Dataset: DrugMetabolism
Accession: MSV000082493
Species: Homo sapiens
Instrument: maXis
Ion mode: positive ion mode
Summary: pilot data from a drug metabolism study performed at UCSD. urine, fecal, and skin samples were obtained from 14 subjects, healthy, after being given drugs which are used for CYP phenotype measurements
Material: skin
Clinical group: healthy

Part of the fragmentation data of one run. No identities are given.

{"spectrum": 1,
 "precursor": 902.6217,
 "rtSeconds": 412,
 "ions": [[87.0390,3.4],[99.0728,3.0],[117.0853,2.7],[157.1143,3.0],[187.1258,2.1],[215.1420,6.5],[233.1782,6.1],[234.1796,1.9],[445.2824,2.3],[447.2910,2.0],[505.2919,2.3],[505.3399,3.4],[563.3878,3.2],[621.4131,3.9],[679.4687,2.7],[737.5134,3.8],[776.0659,2.1],[795.5350,2.1],[807.0370,2.0],[853.5771,3.2],[854.5510,3.1],[880.8307,2.1],[899.1386,3.1],[899.6163,2.6],[899.6652,2.3],[900.1406,11.6],[900.6508,13.7],[902.6227,100.0]]}

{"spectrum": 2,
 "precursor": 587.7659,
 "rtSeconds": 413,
 "ions": [[81.0623,5.9],[87.0359,7.6],[88.0471,6.3],[99.0748,8.7],[108.0793,30.0],[115.0696,8.5],[117.0866,100.0],[137.1038,58.0],[146.1071,16.0],[166.1241,31.9],[175.1275,65.0],[183.1018,5.9],[195.1347,9.4],[196.1477,8.5],[204.1546,6.4],[233.1721,36.8],[251.1861,9.2],[262.1925,6.8],[309.2333,8.5],[320.2292,6.8],[425.3152,8.1],[426.3071,9.0],[483.3539,9.2],[507.4149,6.8],[558.0184,10.1],[559.0230,7.2],[584.5150,6.4],[586.0481,23.0]]}

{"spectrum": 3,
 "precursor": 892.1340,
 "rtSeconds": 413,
 "ions": [[101.0901,43.6],[115.0700,29.9],[117.0858,94.3],[157.0992,28.4],[157.1194,34.0],[175.1294,81.9],[186.1208,74.4],[215.1441,62.0],[233.1725,52.8],[244.1637,100.0],[264.1812,21.8],[273.1852,50.1],[302.2073,64.5],[302.7101,26.0],[331.2257,49.3],[360.2518,28.0],[360.7531,20.9],[389.2617,23.3],[447.2991,35.0],[505.3342,35.8],[563.3837,30.4],[621.4172,38.4],[679.4592,38.2],[735.4827,21.8],[737.4958,36.4],[795.5469,26.8],[888.1008,49.6],[888.5997,39.8]]}

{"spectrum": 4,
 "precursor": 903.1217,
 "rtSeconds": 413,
 "ions": [[81.0229,1.5],[101.0910,2.5],[117.0800,2.9],[157.1180,3.1],[159.1372,2.6],[233.1760,4.2],[244.1622,2.5],[331.2314,2.0],[389.2508,2.7],[447.2961,1.8],[476.3625,1.5],[505.3380,3.9],[561.3573,1.5],[621.4176,2.0],[679.4664,2.4],[737.4822,1.5],[737.5181,1.9],[853.5810,1.8],[899.1412,1.7],[899.6181,5.0],[899.6812,2.8],[899.9592,2.3],[900.1386,10.2],[900.2877,3.0],[900.6433,8.2],[901.1567,6.3],[901.6142,15.5],[903.1257,100.0]]}

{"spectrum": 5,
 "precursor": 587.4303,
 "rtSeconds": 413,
 "ions": [[87.0367,16.7],[99.0756,17.0],[101.0912,22.8],[108.0799,50.8],[115.0699,12.6],[117.0863,100.0],[119.0915,5.3],[137.1019,23.3],[137.1628,6.1],[137.8804,5.8],[157.1197,18.7],[166.1255,16.3],[175.1294,56.4],[176.1321,6.0],[195.1470,19.2],[204.1506,8.3],[206.1370,6.1],[231.1566,9.0],[233.1701,30.8],[262.1923,4.9],[282.7088,5.1],[291.2161,13.9],[371.2531,6.8],[426.3177,8.2],[440.2542,5.4],[483.3475,11.6],[558.0169,14.8],[566.5042,8.5]]}

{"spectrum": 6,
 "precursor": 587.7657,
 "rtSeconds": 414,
 "ions": [[87.0386,9.8],[97.0603,5.6],[99.0749,21.7],[108.0804,80.9],[115.0690,12.1],[117.0859,100.0],[137.1021,31.4],[157.1191,18.9],[159.1429,4.0],[166.1200,14.0],[173.1163,6.9],[175.1302,81.7],[176.1366,9.2],[224.1642,5.5],[231.1652,5.2],[233.1743,24.2],[234.1769,11.2],[291.2180,12.8],[309.2179,6.8],[367.2690,5.4],[425.3162,12.9],[483.3522,9.2],[541.4315,4.1],[558.0079,8.5],[586.0504,12.8]]}

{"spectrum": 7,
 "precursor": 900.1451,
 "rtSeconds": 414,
 "ions": [[99.0753,45.5],[117.0870,40.5],[157.1223,24.5],[160.1361,19.5],[167.1070,19.0],[175.1272,31.0],[185.1150,18.5],[186.1192,59.0],[215.1518,21.0],[244.1660,19.5],[333.2309,17.5],[341.1975,18.5],[389.2647,23.5],[447.2896,38.5],[448.2916,27.0],[505.3351,37.5],[507.3369,18.0],[563.3028,22.0],[563.3687,51.0],[621.4194,42.0],[737.4967,42.5],[739.5188,18.0],[795.5417,31.0],[796.5389,32.5],[853.5806,23.0],[895.9352,18.0],[897.6752,33.0],[900.1377,100.0]]}

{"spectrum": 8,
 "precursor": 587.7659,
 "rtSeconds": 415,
 "ions": [[87.0366,16.1],[99.0761,28.4],[101.0883,10.7],[108.0809,90.2],[115.0705,19.1],[117.0862,100.0],[118.0910,7.5],[135.0980,4.9],[137.1035,37.9],[146.1057,7.0],[157.1176,14.6],[159.1349,6.0],[166.1249,30.6],[175.1315,85.0],[195.1466,12.4],[204.1531,6.2],[215.1640,6.7],[224.1672,7.2],[233.1725,40.3],[234.1759,5.2],[289.2028,5.0],[291.2134,15.3],[309.2204,6.5],[367.2680,5.2],[411.3626,5.0],[425.3125,15.5],[558.0236,8.9],[586.0429,21.9]]}

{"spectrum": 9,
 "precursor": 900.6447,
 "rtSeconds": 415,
 "ions": [[87.0363,19.0],[99.0763,16.2],[117.0867,30.0],[157.1010,17.1],[175.1285,35.8],[206.1322,20.5],[215.1383,20.8],[215.1673,11.0],[233.1717,20.2],[248.1405,12.5],[273.1862,30.0],[292.2241,11.6],[331.2262,38.5],[389.2638,14.1],[505.3556,13.2],[506.3716,13.5],[563.3763,38.8],[564.8968,12.2],[621.4147,13.5],[680.4145,12.5],[680.4775,16.5],[695.4332,12.8],[795.5369,26.0],[796.5430,16.8],[892.1323,11.0],[897.6850,15.0],[899.1397,11.0],[900.6489,100.0]]}

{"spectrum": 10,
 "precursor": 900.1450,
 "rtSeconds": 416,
 "ions": [[101.0611,15.6],[108.0793,32.4],[115.0700,18.0],[117.0863,60.2],[157.0982,17.2],[175.1319,80.1],[215.1391,16.4],[233.1737,64.1],[244.1649,21.1],[300.2277,18.8],[371.2398,14.8],[389.2812,23.0],[416.7890,14.8],[447.2852,16.4],[496.3557,23.4],[505.3384,25.4],[541.3947,16.4],[558.0514,16.4],[563.3679,22.3],[621.4289,16.4],[679.4621,25.8],[738.5059,20.7],[795.5449,24.6],[892.6278,18.0],[896.6640,22.3],[897.6870,18.4],[898.1801,23.8],[900.1498,100.0]]}

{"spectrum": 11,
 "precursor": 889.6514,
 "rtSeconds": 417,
 "ions": [[87.0390,29.6],[101.0872,39.3],[115.0697,33.3],[117.0872,71.2],[157.0990,34.7],[157.1191,46.2],[159.1377,35.5],[175.1314,68.6],[186.1217,70.7],[206.1371,29.0],[215.1412,79.8],[233.1740,91.7],[244.1631,98.9],[273.1848,57.5],[302.2068,100.0],[331.2317,35.5],[331.7325,33.1],[360.2457,30.1],[389.2607,60.5],[447.2916,75.3],[505.3351,54.3],[563.3758,96.2],[621.4228,79.1],[679.4639,52.1],[680.4464,28.8],[737.4964,72.3],[795.5490,90.3],[854.5919,32.8]]}

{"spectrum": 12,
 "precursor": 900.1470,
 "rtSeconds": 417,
 "ions": [[115.0696,18.6],[115.9656,15.2],[117.0853,36.8],[157.0988,16.7],[166.1231,17.1],[175.1328,48.3],[186.1180,19.3],[215.1447,30.9],[233.1726,40.1],[234.1725,13.8],[253.1646,20.1],[262.1930,16.0],[273.1826,21.2],[337.2497,15.6],[387.2158,14.1],[389.2576,17.8],[447.2962,17.8],[465.3477,16.4],[487.3222,15.2],[505.3444,33.8],[563.3817,26.0],[621.4211,26.4],[679.4667,14.9],[795.5474,22.3],[853.5875,13.8],[886.6505,14.9],[897.6641,21.6],[900.1411,100.0]]}

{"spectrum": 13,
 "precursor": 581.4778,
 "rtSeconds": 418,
 "ions": [[101.0536,4.8],[111.1050,5.2],[124.0826,7.7],[155.1385,6.4],[165.1212,4.5],[165.1622,4.5],[207.1399,4.7],[252.0598,5.9],[253.1092,4.8],[259.2369,4.5],[265.1385,8.7],[279.2325,6.9],[281.2480,9.2],[299.2556,11.0],[311.0931,7.2],[337.1055,4.5],[365.2968,6.0],[411.3630,8.2],[434.0041,5.3],[521.4772,4.7],[527.3142,4.7],[564.5319,11.9],[578.6694,10.9],[579.3629,5.9],[579.4462,9.5],[579.4937,8.7],[579.6710,8.2],[581.4730,100.0]]}

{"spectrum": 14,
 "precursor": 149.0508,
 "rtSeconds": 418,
 "ions": [[89.0512,100.0],[105.0250,94.0],[115.9626,56.0],[116.9694,40.0]]}

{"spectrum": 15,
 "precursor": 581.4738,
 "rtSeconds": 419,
 "ions": [[83.0808,4.1],[108.0832,4.1],[115.0702,4.4],[159.1010,5.2],[164.1508,4.3],[179.1351,3.9],[189.1474,3.7],[205.1939,4.4],[228.2109,3.9],[245.2237,5.1],[267.1604,15.2],[281.2427,14.0],[299.2571,5.8],[311.1345,4.0],[369.1244,4.0],[411.3615,12.8],[412.3670,5.5],[458.0003,4.6],[494.2521,4.3],[563.5063,6.9],[564.5558,8.1],[565.3461,4.3],[565.4709,5.9],[578.6598,9.5],[579.4924,7.6],[579.5491,4.3],[579.6464,4.3],[581.4733,100.0]]}

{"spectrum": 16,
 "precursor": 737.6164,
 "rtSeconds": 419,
 "ions": [[85.0951,15.5],[99.1093,32.5],[101.0904,15.5],[108.0794,17.8],[117.0855,48.3],[141.1600,11.3],[159.1352,10.4],[166.1286,18.4],[175.1266,44.9],[197.2315,14.7],[206.1310,11.9],[233.1685,25.1],[234.1771,10.7],[255.2666,59.0],[256.2731,9.6],[313.3127,100.0],[314.3156,16.4],[371.3502,10.4],[375.2527,10.7],[425.3152,12.7],[429.3876,9.9],[433.3089,12.1],[483.3573,17.2],[581.9406,9.9],[730.8138,12.4],[734.3900,10.7],[734.5677,15.5],[735.4664,11.9]]}

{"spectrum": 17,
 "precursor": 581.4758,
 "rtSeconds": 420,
 "ions": [[81.0215,2.8],[107.0778,3.5],[125.1227,3.5],[139.0641,2.9],[150.1300,4.3],[150.9896,2.7],[151.1089,3.2],[175.1271,2.8],[214.0112,4.8],[241.1359,3.9],[265.1364,3.8],[267.1531,3.3],[299.2519,2.8],[300.2650,2.8],[311.0858,3.0],[326.2677,3.8],[405.2060,3.2],[411.1891,3.9],[411.3604,12.4],[413.2004,3.5],[446.5357,3.8],[534.4653,3.5],[547.3582,3.4],[554.4730,3.0],[558.0054,2.9],[578.6616,8.7],[579.6719,7.5],[581.4772,100.0]]}

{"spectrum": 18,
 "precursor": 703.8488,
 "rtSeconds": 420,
 "ions": [[87.0354,6.0],[97.0552,5.3],[99.0745,11.0],[108.0797,12.7],[115.0707,5.3],[115.1068,5.7],[117.0869,48.1],[157.1239,7.0],[173.1424,6.5],[175.1288,28.1],[176.1338,5.7],[186.1218,12.2],[194.7707,5.1],[195.1423,15.5],[215.1403,7.4],[233.1707,23.3],[261.1482,6.2],[264.1627,5.3],[284.2650,7.6],[291.2216,15.3],[309.2840,11.9],[349.2603,7.3],[365.1354,100.0],[366.1408,19.8],[367.1399,7.3],[408.2965,6.0],[484.3683,5.9],[559.4800,5.1]]}

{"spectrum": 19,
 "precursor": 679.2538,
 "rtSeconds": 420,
 "ions": [[117.0862,4.6],[337.1027,61.0],[338.1075,9.5],[365.1367,100.0],[366.1385,25.5]]}

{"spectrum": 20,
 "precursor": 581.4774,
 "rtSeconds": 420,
 "ions": [[97.0927,4.3],[163.1663,5.4],[193.1488,5.7],[215.0741,4.4],[262.2493,6.0],[324.2850,4.1],[329.1031,4.1],[337.1022,10.1],[395.3670,12.8],[411.3574,17.3],[412.3616,5.7],[413.1883,4.0],[413.3779,4.0],[415.1400,5.4],[443.3218,4.0],[503.8652,4.4],[509.3193,4.4],[528.2984,4.0],[549.9965,4.3],[551.7387,4.3],[558.0214,5.5],[565.5250,6.6],[574.8153,5.7],[578.4398,4.1],[578.6552,7.2],[579.4974,15.1],[579.6604,4.9],[581.4750,100.0]]}

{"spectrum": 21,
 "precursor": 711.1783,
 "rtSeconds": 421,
 "ions": [[99.0751,9.4],[108.0772,21.0],[115.0720,17.7],[117.0863,34.3],[137.1026,10.8],[166.1258,20.5],[173.1139,9.0],[175.1276,38.9],[186.1221,14.1],[195.1460,16.8],[215.1552,12.0],[224.1705,8.3],[233.1709,16.1],[273.1887,9.7],[273.8615,9.9],[291.2158,9.9],[296.2086,8.8],[365.1369,100.0],[366.1418,63.4],[367.1396,16.1],[447.2914,14.5],[483.3539,8.5],[612.3906,9.4],[679.4515,12.0],[707.4919,13.1],[707.5797,90.8],[708.5836,37.8],[709.5851,33.2]]}

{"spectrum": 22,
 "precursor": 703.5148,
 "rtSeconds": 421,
 "ions": [[87.0377,6.9],[97.0584,7.1],[99.0736,20.7],[101.0912,10.0],[108.0801,38.3],[115.0697,15.5],[117.0860,26.7],[135.0964,6.0],[137.1033,15.0],[157.1204,9.1],[166.1266,14.5],[175.1296,33.6],[195.1491,17.9],[233.1313,6.5],[233.1727,24.0],[235.1662,7.2],[274.1892,6.0],[287.1962,6.7],[291.2155,14.5],[309.2682,7.4],[349.2612,5.9],[365.1373,100.0],[366.1360,12.1],[383.2462,5.9],[465.3386,7.1],[567.3518,6.2],[700.5818,7.4],[703.5237,6.7]]}

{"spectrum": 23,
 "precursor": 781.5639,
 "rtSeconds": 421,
 "ions": [[87.0378,17.0],[97.0573,7.3],[99.0742,36.7],[108.0799,32.5],[115.0689,24.9],[117.0864,100.0],[137.1027,33.0],[157.1181,12.0],[159.1343,11.2],[166.1269,11.5],[173.1144,10.1],[175.1302,51.9],[195.1435,15.8],[204.1495,7.6],[215.1598,12.9],[233.1730,42.0],[234.1751,10.4],[273.2006,7.7],[283.2503,5.8],[291.1562,5.8],[291.2124,23.3],[349.2592,15.3],[350.2622,6.3],[425.3074,7.1],[446.4052,6.2],[483.3566,9.3],[541.3989,7.6],[769.6773,6.3]]}

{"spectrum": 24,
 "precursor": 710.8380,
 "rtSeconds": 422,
 "ions": [[83.0781,4.4],[99.0751,11.2],[101.0791,6.8],[108.0835,13.2],[117.0869,19.1],[137.1020,16.2],[157.1065,7.9],[175.1313,15.3],[215.1447,16.9],[224.1646,7.8],[233.1738,30.4],[253.8426,5.6],[262.1939,5.4],[273.1757,4.6],[291.2126,6.4],[293.2144,4.7],[302.2015,6.1],[349.2466,5.3],[365.1345,100.0],[366.1395,29.9],[367.1321,7.6],[411.3635,4.4],[505.3489,5.8],[680.5078,4.6],[707.1549,5.0],[707.4908,9.7],[707.5811,91.3],[708.5836,41.4]]}

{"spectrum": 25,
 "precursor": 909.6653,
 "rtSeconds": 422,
 "ions": [[99.0750,22.0],[101.0536,13.2],[108.0791,24.1],[115.0685,23.4],[117.0857,46.1],[173.1123,13.6],[175.1308,70.2],[204.1505,20.3],[215.1427,17.3],[215.1609,17.3],[224.1684,13.6],[233.1737,100.0],[234.1751,16.9],[262.1404,14.9],[262.1953,20.7],[271.2045,14.2],[287.2143,13.2],[291.2182,42.0],[367.2646,13.9],[371.1604,11.5],[387.8183,18.0],[407.2983,12.9],[416.3112,13.6],[417.2502,12.9],[445.3445,12.2],[447.2851,11.5],[481.8249,11.9],[907.5567,14.6]]}

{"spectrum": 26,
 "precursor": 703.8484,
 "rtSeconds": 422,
 "ions": [[87.0368,10.4],[99.0747,10.1],[101.0897,9.7],[108.0799,21.2],[115.0690,7.8],[117.0882,27.4],[118.0911,4.3],[137.1021,8.1],[138.1075,5.5],[155.0788,4.3],[157.1092,4.7],[174.1567,6.0],[175.1299,21.0],[176.1330,6.9],[204.1518,5.4],[224.1670,6.9],[231.1571,4.1],[233.1782,15.7],[262.1931,7.4],[283.2690,5.8],[291.2019,5.1],[292.2263,4.5],[309.2831,13.5],[365.1345,100.0],[366.1369,11.4],[430.7280,4.2],[644.4406,4.7],[701.5469,5.0]]}

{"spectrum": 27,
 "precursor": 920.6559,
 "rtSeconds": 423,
 "ions": [[97.0581,16.7],[115.0709,24.2],[117.0854,80.2],[157.1206,19.8],[175.1289,27.3],[186.1209,21.5],[215.1458,59.0],[231.1537,30.0],[243.1572,36.2],[244.1600,43.3],[273.1838,26.3],[302.2127,18.8],[331.2284,22.9],[331.7244,18.4],[503.3777,18.4],[505.3408,47.1],[619.4069,25.6],[737.5199,21.5],[738.5012,18.4],[795.5381,23.2],[796.5482,20.1],[853.5841,20.5],[916.6265,88.4],[917.1258,100.0],[917.6122,40.6],[917.6733,26.3],[918.0963,28.0],[918.6810,38.6]]}

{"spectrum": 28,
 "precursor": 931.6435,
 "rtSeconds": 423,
 "ions": [[177.1144,3.6],[186.1157,4.6],[216.0015,5.9],[233.1666,7.7],[253.1554,4.8],[271.0146,5.1],[273.1667,3.6],[287.1452,4.2],[330.2243,4.5],[337.1046,3.7],[395.2178,5.3],[447.2947,6.6],[456.3073,4.2],[563.9258,3.9],[583.1045,4.0],[605.3710,3.9],[639.4302,4.5],[679.4584,13.6],[794.5742,5.1],[901.1606,3.7],[922.3295,4.8],[925.2938,4.2],[928.1542,4.3],[928.6511,8.5],[929.1539,13.0],[929.6680,9.4],[929.7478,3.7],[931.6427,100.0]]}

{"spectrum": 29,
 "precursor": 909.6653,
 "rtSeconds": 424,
 "ions": [[87.0380,19.4],[99.0748,17.6],[101.0885,18.0],[108.0806,18.0],[115.0706,38.5],[117.0849,56.9],[157.1194,34.9],[159.1337,16.6],[166.1237,21.8],[173.1136,12.0],[175.1286,100.0],[200.1136,12.0],[204.1534,19.4],[229.1440,13.0],[231.1548,13.0],[233.1716,81.3],[262.1915,41.1],[291.2181,40.9],[291.7157,27.1],[300.2174,13.0],[309.2313,13.6],[320.2335,19.8],[320.7343,14.4],[349.2564,32.5],[407.2972,25.7],[465.3365,12.4],[483.3524,18.8],[541.3940,15.2]]}

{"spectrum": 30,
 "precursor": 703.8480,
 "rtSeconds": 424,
 "ions": [[87.0375,7.0],[99.0734,7.6],[101.0914,10.4],[108.0790,18.4],[115.0706,23.4],[117.0857,38.2],[137.1023,5.8],[157.1172,5.2],[166.1214,14.6],[175.1312,35.6],[176.1395,4.7],[204.1501,8.1],[233.1719,23.4],[234.1768,4.5],[255.2332,5.0],[283.2646,7.9],[291.2201,6.8],[309.2277,6.7],[309.2775,9.5],[349.2539,6.8],[365.1353,100.0],[366.1392,11.5],[563.3640,4.3]]}

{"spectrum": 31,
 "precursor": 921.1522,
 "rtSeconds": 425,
 "ions": [[101.0910,39.8],[115.0697,48.1],[117.0847,100.0],[157.1196,37.0],[175.1308,69.5],[186.1206,78.2],[206.1399,43.6],[215.1439,60.5],[233.1712,62.6],[244.1615,69.9],[273.1835,83.1],[291.2168,29.8],[302.2021,30.1],[331.2287,59.2],[360.2525,36.7],[418.2860,26.0],[447.2915,50.5],[534.8759,31.8],[563.3770,32.2],[621.4223,26.3],[622.4203,26.6],[679.4617,61.2],[737.4991,41.5],[853.5833,26.0],[916.6211,27.7],[917.1261,68.5],[917.6305,37.0],[919.2995,26.0]]}

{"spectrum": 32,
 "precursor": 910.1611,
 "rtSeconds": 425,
 "ions": [[87.0355,20.3],[99.0767,15.9],[101.0883,14.5],[108.0800,89.3],[115.0699,47.2],[116.0764,13.3],[117.0861,73.9],[118.0895,15.6],[133.0814,13.6],[137.1032,39.7],[157.1189,64.1],[166.1220,26.4],[175.1307,100.0],[176.1297,13.9],[195.1474,14.8],[204.1500,61.7],[233.1715,82.9],[262.1931,47.8],[263.2029,13.6],[264.1802,16.8],[291.2127,53.9],[291.7311,19.1],[320.2361,16.5],[347.2395,17.1],[349.2641,32.8],[425.3072,31.6],[483.3503,28.7],[657.4804,13.0]]}

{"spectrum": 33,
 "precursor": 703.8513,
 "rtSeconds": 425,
 "ions": [[99.0749,14.7],[101.0966,8.4],[108.0809,29.5],[115.0695,28.4],[117.0866,100.0],[118.0938,11.6],[137.1013,21.7],[157.1197,18.3],[166.1246,17.9],[173.1149,11.8],[175.1307,85.5],[233.1738,42.7],[262.1979,10.7],[273.2120,11.4],[291.2150,9.7],[309.2814,12.6],[325.2779,8.6],[342.2209,8.6],[349.2528,10.5],[365.1357,92.8],[366.1408,25.3],[367.1363,9.7],[407.3022,9.1],[425.3087,8.2],[483.3564,8.4],[541.4136,8.2],[599.4335,13.9],[701.3693,10.7]]}

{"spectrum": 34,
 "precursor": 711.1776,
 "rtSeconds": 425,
 "ions": [[99.0762,18.4],[108.0814,10.7],[115.0740,13.7],[117.0870,31.2],[137.1043,13.0],[157.1186,25.3],[166.1213,7.1],[175.1300,27.4],[185.1063,6.6],[195.1449,17.8],[215.1431,12.5],[233.1766,24.8],[273.1855,7.8],[293.1999,10.0],[318.2280,7.3],[331.2271,8.2],[365.1349,65.6],[366.1397,46.7],[369.2619,6.6],[389.2412,6.8],[409.2819,6.8],[487.3186,7.3],[505.3351,6.8],[563.3831,7.5],[707.4774,10.9],[707.5808,100.0],[708.5815,60.4],[709.5704,16.6]]}

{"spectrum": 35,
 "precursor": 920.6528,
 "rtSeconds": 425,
 "ions": [[99.0756,58.1],[115.0723,23.5],[117.0866,36.9],[157.1161,30.8],[175.1298,76.5],[186.1212,100.0],[215.1423,40.3],[233.1716,49.7],[244.1635,42.6],[273.1859,52.6],[291.2299,22.8],[302.2077,64.0],[331.2266,40.1],[447.2947,42.4],[447.3231,29.4],[505.3364,22.8],[563.3773,33.5],[619.4016,24.8],[621.4109,31.4],[679.4623,36.9],[737.5028,52.1],[738.5013,28.7],[795.5353,23.9],[853.5920,31.7],[916.6216,35.1],[917.1194,62.4],[917.6855,29.8],[918.1096,25.3]]}

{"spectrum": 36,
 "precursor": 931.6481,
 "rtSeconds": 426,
 "ions": [[99.0729,2.8],[101.0879,2.4],[108.0787,2.8],[186.1195,3.7],[215.1043,1.8],[235.1614,2.0],[273.6951,2.4],[282.2594,2.0],[389.2558,1.8],[447.2960,1.8],[503.3195,2.1],[505.3376,2.0],[563.4095,3.2],[621.4184,2.7],[737.4796,2.9],[795.5604,3.6],[796.5601,1.8],[807.0592,2.2],[853.5904,2.2],[911.6374,2.2],[927.6309,2.0],[928.1744,2.2],[928.6720,3.0],[929.1627,11.1],[929.5988,2.1],[929.6700,14.5],[929.7727,2.0],[931.6462,100.0]]}

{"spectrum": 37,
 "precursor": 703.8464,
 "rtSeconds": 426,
 "ions": [[81.0634,6.1],[87.0365,10.1],[99.0755,11.6],[101.0900,10.0],[108.0800,22.4],[115.0688,10.6],[117.0857,57.8],[137.1043,23.4],[159.1378,6.9],[166.1229,12.4],[175.1310,44.3],[176.1313,15.8],[195.1486,7.1],[215.1446,6.8],[224.1671,12.3],[233.1730,39.8],[234.1753,9.1],[253.1925,5.1],[291.2170,11.8],[309.2778,13.4],[349.2549,8.5],[365.1352,100.0],[366.1432,10.1],[367.2664,13.4],[407.2906,4.8],[541.3939,7.1],[542.3950,4.6],[700.5274,5.4]]}

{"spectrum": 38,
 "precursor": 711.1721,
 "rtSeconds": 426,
 "ions": [[87.0374,11.5],[99.0741,13.0],[108.0814,29.6],[117.0865,51.2],[137.1024,27.2],[138.1024,9.7],[157.1195,15.5],[166.1244,18.2],[175.1302,30.5],[186.1207,15.3],[195.1453,11.2],[195.8033,9.9],[233.1774,24.0],[273.1812,14.5],[291.2125,17.1],[331.2158,13.0],[365.1346,100.0],[366.1396,61.1],[367.1389,11.0],[389.2535,9.3],[447.2936,14.3],[505.3254,21.2],[545.3668,11.7],[563.3748,14.0],[679.4661,12.9],[707.5729,77.6],[708.5839,54.9],[709.6037,18.4]]}

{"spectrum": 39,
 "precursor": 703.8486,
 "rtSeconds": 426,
 "ions": [[75.0371,8.5],[99.0746,12.0],[101.0880,11.3],[108.0785,50.2],[115.0713,39.9],[117.0857,56.2],[118.0844,15.7],[137.1012,18.3],[157.1181,7.6],[166.1270,26.2],[175.0858,6.8],[175.1289,62.8],[176.1329,9.5],[195.1478,19.6],[204.1513,12.7],[224.1870,7.3],[231.1581,8.1],[233.1740,42.0],[262.1888,10.5],[291.2133,9.0],[309.2781,7.4],[365.1348,100.0],[366.1553,12.4],[465.3470,6.8],[523.4011,11.3],[599.4646,8.3],[700.5604,8.3],[701.4374,7.4]]}

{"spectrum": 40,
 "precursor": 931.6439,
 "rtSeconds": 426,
 "ions": [[87.0401,1.4],[99.0725,3.1],[157.1197,1.5],[186.1206,4.4],[215.1402,1.8],[235.1587,2.7],[242.0649,1.5],[245.1771,1.7],[273.1882,2.5],[291.2188,1.7],[302.2072,2.0],[387.3013,1.4],[389.2505,1.5],[407.3112,1.5],[447.2944,2.9],[505.3331,1.4],[563.3790,2.3],[564.3544,2.7],[609.3450,1.4],[622.4077,1.6],[679.4639,3.2],[737.4953,3.9],[738.5067,1.5],[795.5453,2.2],[853.6144,2.5],[929.1761,7.8],[929.6609,9.8],[931.6448,100.0]]}

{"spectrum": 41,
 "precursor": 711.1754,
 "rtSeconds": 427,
 "ions": [[79.0557,15.4],[99.0761,21.3],[108.0806,42.7],[115.0724,41.5],[117.0862,76.9],[137.1050,31.2],[157.1191,25.2],[166.1243,47.0],[175.1295,37.6],[177.1155,11.5],[195.1418,24.8],[206.1364,14.0],[215.1466,21.6],[233.1737,31.9],[261.1317,14.0],[273.1829,15.8],[291.2155,28.7],[317.8901,12.8],[365.1359,100.0],[366.1386,80.3],[371.2430,14.7],[447.2929,13.8],[505.3336,21.3],[545.3724,15.6],[679.4633,12.8],[707.5791,99.8],[708.5800,63.1],[709.5857,26.8]]}

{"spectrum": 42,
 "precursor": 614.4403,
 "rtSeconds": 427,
 "ions": [[81.0231,27.0],[99.0762,19.6],[101.0906,27.3],[108.0807,99.7],[117.0871,96.9],[137.1017,57.5],[157.1152,26.1],[166.1246,100.0],[175.1259,59.3],[177.1226,20.2],[186.1191,60.3],[195.1466,38.8],[195.8007,31.4],[215.1474,64.3],[233.1735,15.8],[244.1633,31.1],[253.8472,26.1],[273.1740,15.8],[279.1950,16.1],[282.2008,14.9],[283.2640,42.6],[298.8809,22.0],[310.2318,23.9],[367.2705,25.8],[389.2543,15.2],[425.3073,21.4],[447.3011,24.5],[505.3329,26.4]]}

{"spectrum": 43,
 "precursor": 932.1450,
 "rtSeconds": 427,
 "ions": [[117.0856,3.5],[159.1350,2.2],[215.1447,2.5],[225.1645,1.3],[233.1734,2.0],[273.1866,4.0],[302.2091,1.4],[360.7566,1.7],[389.2424,1.5],[447.2911,3.3],[563.3704,2.6],[621.4250,1.8],[622.4206,2.0],[679.4634,3.6],[737.5076,2.2],[738.5159,2.1],[795.5549,1.5],[853.5429,1.4],[853.5887,1.4],[854.5919,1.5],[894.6074,1.5],[920.3906,1.5],[927.1241,1.4],[929.1597,6.3],[929.6703,10.2],[930.1677,6.3],[930.4501,1.8],[932.1449,100.0]]}

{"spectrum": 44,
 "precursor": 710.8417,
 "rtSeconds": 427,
 "ions": [[87.0366,13.5],[99.0745,20.3],[108.0804,29.4],[115.0724,11.0],[117.0856,33.5],[137.1022,40.4],[157.1210,17.3],[166.1229,20.3],[175.1291,30.5],[186.1213,14.8],[196.1354,10.9],[215.1454,9.7],[233.1737,30.5],[235.1608,7.5],[262.1940,10.5],[291.2139,14.6],[331.2404,7.3],[365.1355,100.0],[366.1401,35.3],[367.1413,11.3],[371.2359,7.3],[447.3049,8.0],[505.3309,11.6],[545.3680,7.5],[563.3839,16.5],[680.4456,8.6],[707.5765,65.9],[708.5815,26.2]]}

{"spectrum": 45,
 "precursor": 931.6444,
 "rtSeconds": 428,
 "ions": [[99.0748,2.3],[101.0895,3.1],[115.0664,1.8],[117.0839,2.3],[157.1183,2.6],[175.1218,2.0],[186.1310,3.2],[206.1368,2.8],[319.1926,1.6],[348.1920,2.2],[390.2546,1.8],[447.2971,2.7],[476.3332,1.7],[505.3321,2.1],[545.3577,1.8],[563.3851,1.8],[621.4128,3.7],[679.4673,2.0],[680.4677,1.8],[737.4961,3.8],[795.5259,3.3],[853.5803,3.0],[927.6838,1.8],[928.1921,2.3],[929.1628,10.4],[929.6661,21.9],[929.7432,2.3],[931.6421,100.0]]}

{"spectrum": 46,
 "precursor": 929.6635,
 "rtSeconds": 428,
 "ions": [[115.0695,15.3],[117.0867,25.3],[175.1313,12.8],[186.1214,23.1],[215.1488,14.6],[233.1669,17.1],[235.1611,12.8],[261.7050,11.4],[281.1896,11.7],[331.2247,29.9],[389.2517,35.2],[418.8014,19.2],[427.3185,13.2],[429.2850,13.5],[447.2940,34.9],[505.3460,13.9],[563.3704,14.2],[622.4208,18.9],[679.4668,49.1],[737.5048,23.8],[738.5042,32.0],[795.5305,13.9],[796.5475,24.2],[853.5903,17.1],[911.6099,13.2],[922.6908,12.5],[927.2013,17.4],[929.6677,100.0]]}

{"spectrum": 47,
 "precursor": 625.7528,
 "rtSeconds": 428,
 "ions": [[540.0054,7.7],[622.0287,100.0],[623.0311,73.8],[624.0327,14.0]]}

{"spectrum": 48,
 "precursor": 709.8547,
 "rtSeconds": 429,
 "ions": [[87.0400,6.6],[99.0763,10.5],[101.0915,10.9],[108.0833,7.6],[115.0699,10.0],[117.0854,24.7],[137.1019,9.0],[157.1173,10.4],[166.1243,14.2],[175.1292,19.3],[186.1213,10.3],[196.1354,6.5],[215.1458,13.1],[233.1736,12.8],[235.1644,7.1],[244.1628,10.6],[273.1888,8.7],[291.2176,7.1],[349.2623,8.2],[365.1355,100.0],[366.1387,13.7],[389.2509,12.6],[447.2939,7.0],[505.3075,4.9],[621.4184,6.8],[679.4518,8.0],[707.4919,6.7],[707.5815,32.5]]}

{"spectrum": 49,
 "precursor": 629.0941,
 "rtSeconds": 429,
 "ions": [[101.0896,13.3],[108.0795,26.0],[115.0641,13.0],[143.0382,13.0],[161.0746,15.1],[174.0659,11.5],[175.1284,17.2],[193.7699,11.5],[233.1088,22.1],[234.1110,16.6],[247.8277,14.8],[253.1542,13.3],[267.1752,16.3],[283.2566,13.9],[307.0827,14.2],[320.1768,13.9],[354.0367,14.8],[357.7032,14.5],[358.1973,12.1],[407.3067,13.9],[415.7516,16.3],[463.2112,12.1],[483.2333,12.7],[496.3552,12.1],[505.3378,13.9],[621.4146,18.7],[626.5800,14.2],[629.0987,100.0]]}

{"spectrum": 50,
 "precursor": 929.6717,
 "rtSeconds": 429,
 "ions": [[87.0426,20.0],[117.0872,16.8],[159.1333,24.6],[175.1292,33.6],[186.1209,26.4],[233.1696,21.4],[273.1877,18.2],[313.1965,17.7],[364.2829,17.3],[389.2486,36.8],[390.2500,20.5],[447.2906,29.1],[505.3343,20.9],[534.8618,25.0],[563.3796,28.2],[621.4218,20.9],[679.4630,47.7],[680.4587,28.6],[737.4890,44.6],[738.5167,19.1],[793.5295,19.1],[795.5246,17.3],[796.5212,19.1],[853.5755,27.3],[911.6282,30.5],[921.1606,17.7],[927.1911,18.2],[929.6733,100.0]]}

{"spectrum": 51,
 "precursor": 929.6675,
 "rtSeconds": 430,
 "ions": [[99.0767,22.0],[175.1313,20.1],[186.1240,16.1],[195.8048,11.8],[206.1394,25.4],[215.1593,18.9],[233.1803,17.3],[302.2018,18.0],[331.2236,14.9],[331.7298,13.9],[339.1938,11.8],[389.2561,27.9],[447.2997,15.8],[505.3362,11.8],[520.8614,12.1],[525.3439,19.5],[661.4542,18.3],[679.4564,20.4],[737.4998,27.9],[795.5358,17.7],[796.5380,22.3],[853.5892,20.4],[912.6346,11.8],[924.6664,11.1],[926.6913,27.2],[927.1957,27.9],[927.2446,10.2],[929.6713,100.0]]}
